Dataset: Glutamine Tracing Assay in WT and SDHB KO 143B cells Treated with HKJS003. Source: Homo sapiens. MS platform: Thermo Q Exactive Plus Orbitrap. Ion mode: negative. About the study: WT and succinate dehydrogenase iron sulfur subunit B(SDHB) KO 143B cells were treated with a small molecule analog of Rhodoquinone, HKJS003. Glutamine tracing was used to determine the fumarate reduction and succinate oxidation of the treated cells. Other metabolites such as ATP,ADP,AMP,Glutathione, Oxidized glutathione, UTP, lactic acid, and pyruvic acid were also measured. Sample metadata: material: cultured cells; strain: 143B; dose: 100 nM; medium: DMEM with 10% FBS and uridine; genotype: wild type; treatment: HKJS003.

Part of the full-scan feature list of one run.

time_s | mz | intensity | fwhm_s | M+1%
413 | 140.046 | 2.5e5 | 7 | -
413 | 243.100 | 2.4e5 | 4 | -
413 | 176.046 | 2.4e5 | 7 | -
413 | 255.100 | 2.3e5 | 5 | -
413 | 199.073 | 2.3e5 | 26 | -
413 | 242.105 | 2.2e5 | 4 | -
413 | 232.084 | 2.2e5 | 4 | -
413 | 176.082 | 2.2e5 | 20 | -
413 | 226.073 | 2.2e5 | 4 | -
413 | 135.019 | 2.2e5 | 20 | -
413 | 199.062 | 2.2e5 | 9 | -
413 | 177.041 | 2.1e5 | 37 | -
413 | 203.057 | 2.1e5 | 6 | -
413 | 115.029 | 2.1e5 | 19 | -
413 | 213.078 | 2.0e5 | 9 | -
413 | 180.076 | 2.0e5 | 10 | -
413 | 137.046 | 1.9e5 | 23 | -
413 | 153.030 | 1.9e5 | 6 | -
413 | 223.074 | 1.9e5 | 5 | -
413 | 148.062 | 1.8e5 | 23 | -
413 | 170.046 | 1.8e5 | 7 | -
413 | 217.073 | 1.8e5 | 20 | -
413 | 176.057 | 1.8e5 | 7 | -
413 | 218.068 | 1.8e5 | 6 | -
413 | 162.030 | 1.7e5 | 63 | -
413 | 149.035 | 1.7e5 | 9 | -
413 | 224.094 | 1.7e5 | 6 | -
413 | 172.051 | 1.7e5 | 20 | -
413 | 253.085 | 1.7e5 | 4 | -
413 | 252.100 | 1.7e5 | 4 | -
413 | 251.105 | 1.6e5 | 5 | -
413 | 219.089 | 1.6e5 | 7 | -
413 | 190.062 | 1.6e5 | 9 | -
413 | 144.019 | 1.6e5 | 6 | -
413 | 230.068 | 1.6e5 | 4 | -
413 | 123.030 | 1.6e5 | 6 | -
413 | 109.003 | 1.6e5 | 13 | -
413 | 215.093 | 1.5e5 | 20 | -
413 | 79.029 | 1.5e5 | 23 | -
413 | 244.084 | 1.5e5 | 5 | -
413 | 267.100 | 1.5e5 | 4 | -
413 | 189.041 | 1.5e5 | 7 | -
413 | 149.054 | 1.4e5 | 23 | -
413 | 227.069 | 1.4e5 | 3 | -
413 | 187.073 | 1.3e5 | 7 | -
413 | 197.058 | 1.3e5 | 7 | -
413 | 192.077 | 1.3e5 | 7 | -
413 | 100.998 | 1.3e5 | 16 | -
413 | 119.035 | 1.3e5 | 14 | -
413 | 246.100 | 1.2e5 | 5 | -
413 | 72.008 | 1.2e5 | 69 | -
413 | 264.101 | 1.2e5 | 5 | -
413 | 217.084 | 1.2e5 | 20 | -
413 | 180.041 | 1.2e5 | 14 | -
413 | 146.046 | 1.1e5 | 6 | -
413 | 181.051 | 1.1e5 | 7 | -
413 | 239.069 | 1.1e5 | 3 | -
413 | 76.987 | 1.1e5 | 13 | -
413 | 215.068 | 1.1e5 | 27 | -
413 | 136.014 | 1.1e5 | 16 | -
413 | 141.066 | 1.1e5 | 36 | -
413 | 84.027 | 1.1e5 | 20 | -
413 | 164.057 | 1.1e5 | 13 | -
413 | 222.078 | 1.0e5 | 4 | -
413 | 231.088 | 1.0e5 | 5 | -
413 | 234.100 | 1.0e5 | 3 | -
413 | 137.071 | 1.0e5 | 16 | -
413 | 278.116 | 1.0e5 | 9 | -
413 | 110.975 | 1.0e5 | 32 | -
413 | 226.109 | 9.8e4 | 13 | -
413 | 238.085 | 9.8e4 | 6 | -
413 | 215.105 | 9.8e4 | 6 | -
413 | 168.041 | 9.7e4 | 22 | -
413 | 226.085 | 9.6e4 | 5 | -
413 | 258.100 | 9.4e4 | 9 | -
413 | 96.044 | 9.3e4 | 9 | -
413 | 194.057 | 9.3e4 | 6 | -
413 | 220.084 | 8.9e4 | 7 | -
413 | 273.111 | 8.7e4 | 4 | -
413 | 153.066 | 8.6e4 | 29 | -
413 | 271.095 | 8.6e4 | 23 | -
413 | 72.992 | 8.6e4 | 14 | -
413 | 296.127 | 8.0e4 | 14 | -
413 | 259.095 | 8.0e4 | 13 | -
413 | 257.079 | 7.6e4 | 6 | -
413 | 280.096 | 7.6e4 | 7 | -
413 | 224.058 | 7.5e4 | 6 | -
413 | 227.093 | 7.4e4 | 6 | -
413 | 308.127 | 7.4e4 | 4 | -
413 | 269.079 | 7.1e4 | 4 | -
413 | 241.121 | 6.9e4 | 6 | -
413 | 271.132 | 6.4e4 | 4 | -
413 | 283.095 | 6.4e4 | 7 | -
413 | 112.998 | 6.4e4 | 14 | -
413 | 432.010 | 6.3e4 | 16 | -
413 | 225.055 | 6.1e4 | 9 | -
413 | 283.131 | 6.1e4 | 4 | -
413 | 235.083 | 6.0e4 | 4 | -
413 | 233.104 | 5.9e4 | 10 | -
413 | 265.085 | 5.8e4 | 4 | -
